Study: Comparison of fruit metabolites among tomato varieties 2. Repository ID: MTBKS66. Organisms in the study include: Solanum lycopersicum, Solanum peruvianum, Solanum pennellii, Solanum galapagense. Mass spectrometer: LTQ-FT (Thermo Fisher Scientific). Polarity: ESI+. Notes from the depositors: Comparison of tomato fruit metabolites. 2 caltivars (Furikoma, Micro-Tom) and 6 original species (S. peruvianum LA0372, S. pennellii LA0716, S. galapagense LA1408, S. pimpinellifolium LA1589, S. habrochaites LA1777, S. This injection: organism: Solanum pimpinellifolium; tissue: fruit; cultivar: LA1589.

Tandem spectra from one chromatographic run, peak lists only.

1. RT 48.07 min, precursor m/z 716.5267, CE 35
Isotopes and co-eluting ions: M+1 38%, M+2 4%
575.472|1000

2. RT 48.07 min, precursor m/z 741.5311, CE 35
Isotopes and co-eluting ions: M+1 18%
599.575|364 600.474|1000

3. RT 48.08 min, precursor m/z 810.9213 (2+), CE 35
665.989|255 679.850|520 680.492|361 722.563|213 736.353|1000 736.997|808 788.028|230 793.135|114 1164.516|277 1165.482|148

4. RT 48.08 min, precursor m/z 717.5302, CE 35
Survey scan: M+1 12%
575.579|113 576.448|1000

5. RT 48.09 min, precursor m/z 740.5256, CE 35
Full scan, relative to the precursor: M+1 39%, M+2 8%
599.400|1000

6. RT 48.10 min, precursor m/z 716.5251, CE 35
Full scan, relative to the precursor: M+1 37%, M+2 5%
575.393|1000

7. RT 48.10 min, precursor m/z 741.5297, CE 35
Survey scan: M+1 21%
599.530|218 600.476|1000

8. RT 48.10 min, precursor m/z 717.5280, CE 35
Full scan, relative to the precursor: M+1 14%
575.712|192 576.481|1000

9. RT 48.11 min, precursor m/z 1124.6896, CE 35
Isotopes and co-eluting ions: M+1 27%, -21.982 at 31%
994.606|68 995.538|71 1037.790|31 1038.692|32 1065.616|826 1066.601|1000 1095.529|26 1096.511|44 1105.601|203 1106.615|253

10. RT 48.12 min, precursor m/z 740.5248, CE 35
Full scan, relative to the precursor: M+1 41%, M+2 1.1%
599.438|1000

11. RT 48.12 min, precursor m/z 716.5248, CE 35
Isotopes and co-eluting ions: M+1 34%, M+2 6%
575.427|1000

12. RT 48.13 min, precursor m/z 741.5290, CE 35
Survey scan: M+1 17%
599.489|347 600.417|1000

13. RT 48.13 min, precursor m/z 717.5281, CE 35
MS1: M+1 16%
575.513|139 576.417|1000

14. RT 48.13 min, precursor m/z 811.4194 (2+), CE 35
666.398|125 680.400|504 722.897|125 736.957|1000 788.492|175 793.684|107 1066.487|49 1164.470|65 1165.486|156 1222.494|58

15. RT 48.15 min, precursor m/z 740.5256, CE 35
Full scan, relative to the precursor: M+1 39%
599.380|1000

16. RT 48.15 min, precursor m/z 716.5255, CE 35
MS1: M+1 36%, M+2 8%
575.406|1000

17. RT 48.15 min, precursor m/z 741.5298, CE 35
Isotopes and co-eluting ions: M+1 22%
599.634|234 600.471|1000

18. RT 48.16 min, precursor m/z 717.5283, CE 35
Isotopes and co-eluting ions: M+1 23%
575.572|385 576.466|1000

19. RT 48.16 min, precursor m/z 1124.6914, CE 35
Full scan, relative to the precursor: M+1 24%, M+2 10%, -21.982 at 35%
994.654|24 995.591|63 1038.523|33 1065.767|308 1066.657|1000 1067.733|37 1096.659|38 1105.773|57 1106.668|239

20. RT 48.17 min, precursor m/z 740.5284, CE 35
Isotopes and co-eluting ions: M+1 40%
599.394|1000

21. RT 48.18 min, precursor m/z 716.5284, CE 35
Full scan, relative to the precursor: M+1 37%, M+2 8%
575.431|1000

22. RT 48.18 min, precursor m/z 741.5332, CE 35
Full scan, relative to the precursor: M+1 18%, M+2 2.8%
599.448|268 600.456|1000

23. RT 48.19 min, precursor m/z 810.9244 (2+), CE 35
665.995|219 680.094|833 722.605|237 736.355|1000 737.011|829 787.811|157 788.462|180 793.073|135 1164.492|319 1165.522|155

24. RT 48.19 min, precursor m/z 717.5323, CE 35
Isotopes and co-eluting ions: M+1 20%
575.852|273 576.482|1000

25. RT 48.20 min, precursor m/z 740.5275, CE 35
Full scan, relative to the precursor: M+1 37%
599.400|1000

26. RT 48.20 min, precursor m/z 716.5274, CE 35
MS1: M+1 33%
575.411|1000

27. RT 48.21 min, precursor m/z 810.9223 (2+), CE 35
666.039|226 679.761|456 680.441|426 722.636|235 736.324|1000 736.967|763 788.077|321 1065.473|145 1164.532|266 1221.520|147

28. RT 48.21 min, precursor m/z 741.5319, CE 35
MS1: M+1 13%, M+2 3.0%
599.551|207 600.421|1000

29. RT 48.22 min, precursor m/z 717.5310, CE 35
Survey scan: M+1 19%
576.316|1000

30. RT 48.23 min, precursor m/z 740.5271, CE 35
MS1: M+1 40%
599.384|1000

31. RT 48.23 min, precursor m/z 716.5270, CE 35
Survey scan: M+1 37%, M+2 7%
575.433|1000

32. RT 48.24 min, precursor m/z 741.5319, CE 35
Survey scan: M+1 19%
599.530|134 600.449|1000

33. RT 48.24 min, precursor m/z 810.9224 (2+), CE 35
680.033|571 722.655|143 736.541|1000 737.364|112 787.829|79 788.604|104 793.108|107 1065.420|79 1164.511|171 1165.500|102

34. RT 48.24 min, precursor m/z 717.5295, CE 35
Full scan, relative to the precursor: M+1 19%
575.733|141 576.477|1000

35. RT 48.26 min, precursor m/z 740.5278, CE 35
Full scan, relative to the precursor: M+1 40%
599.402|1000

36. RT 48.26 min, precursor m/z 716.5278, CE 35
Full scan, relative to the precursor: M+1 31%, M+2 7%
575.432|1000

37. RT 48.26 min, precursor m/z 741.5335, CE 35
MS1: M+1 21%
599.638|315 600.555|1000

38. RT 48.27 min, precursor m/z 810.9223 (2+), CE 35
679.791|658 680.459|450 722.356|154 736.297|1000 736.966|930 787.853|179 788.506|182 793.133|185 1164.494|350 1165.532|251

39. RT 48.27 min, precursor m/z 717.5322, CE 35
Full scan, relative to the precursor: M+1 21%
575.577|175 576.459|1000

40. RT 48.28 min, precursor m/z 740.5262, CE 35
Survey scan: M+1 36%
598.873|94 599.488|1000

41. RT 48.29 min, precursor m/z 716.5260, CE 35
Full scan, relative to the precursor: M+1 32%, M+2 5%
575.389|1000

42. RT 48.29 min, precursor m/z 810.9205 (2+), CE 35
666.022|221 680.004|918 722.549|265 736.333|1000 737.000|802 788.084|363 793.148|139 1065.444|163 1164.483|303 1165.485|172

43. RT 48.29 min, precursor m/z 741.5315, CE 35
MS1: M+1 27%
599.639|363 600.458|1000

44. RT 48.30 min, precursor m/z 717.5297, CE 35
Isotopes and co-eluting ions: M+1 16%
575.634|174 576.437|1000

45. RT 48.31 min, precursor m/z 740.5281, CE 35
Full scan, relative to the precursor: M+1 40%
599.366|1000

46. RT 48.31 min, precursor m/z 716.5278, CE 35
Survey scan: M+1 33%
575.508|1000

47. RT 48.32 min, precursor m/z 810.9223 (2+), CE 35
666.010|137 680.047|445 722.410|76 736.573|1000 737.418|119 787.857|155 788.557|104 1065.458|80 1164.550|173 1165.507|107

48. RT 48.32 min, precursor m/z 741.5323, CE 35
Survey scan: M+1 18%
599.922|507 600.523|1000

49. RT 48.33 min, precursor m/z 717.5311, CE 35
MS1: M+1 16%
576.346|1000

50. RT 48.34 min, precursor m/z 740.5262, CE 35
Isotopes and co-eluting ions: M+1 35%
599.420|1000

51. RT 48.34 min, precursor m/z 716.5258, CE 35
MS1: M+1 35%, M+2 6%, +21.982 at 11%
575.437|1000

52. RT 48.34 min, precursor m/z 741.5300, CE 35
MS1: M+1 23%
599.540|168 600.515|1000

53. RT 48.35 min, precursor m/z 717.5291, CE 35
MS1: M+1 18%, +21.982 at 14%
576.376|1000

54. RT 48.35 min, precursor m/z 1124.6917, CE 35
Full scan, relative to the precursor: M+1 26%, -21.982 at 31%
994.865|40 995.651|59 1038.645|39 1065.678|309 1066.590|1000 1067.616|41 1096.797|35 1105.918|83 1106.688|228

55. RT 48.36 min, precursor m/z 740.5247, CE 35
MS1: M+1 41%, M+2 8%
599.402|1000

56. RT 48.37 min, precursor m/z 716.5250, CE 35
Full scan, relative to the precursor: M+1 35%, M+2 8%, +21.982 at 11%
575.444|1000

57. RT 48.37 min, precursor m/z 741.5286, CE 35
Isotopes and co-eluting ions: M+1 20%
599.658|341 600.471|1000

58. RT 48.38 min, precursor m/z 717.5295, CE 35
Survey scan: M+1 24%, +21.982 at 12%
575.622|308 576.453|1000

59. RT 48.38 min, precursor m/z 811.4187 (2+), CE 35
666.294|127 679.796|90 680.548|591 723.065|166 736.820|1000 737.546|292 788.495|286 793.661|90 1165.541|207 1222.487|81

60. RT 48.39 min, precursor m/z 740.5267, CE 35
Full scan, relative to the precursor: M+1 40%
599.386|1000
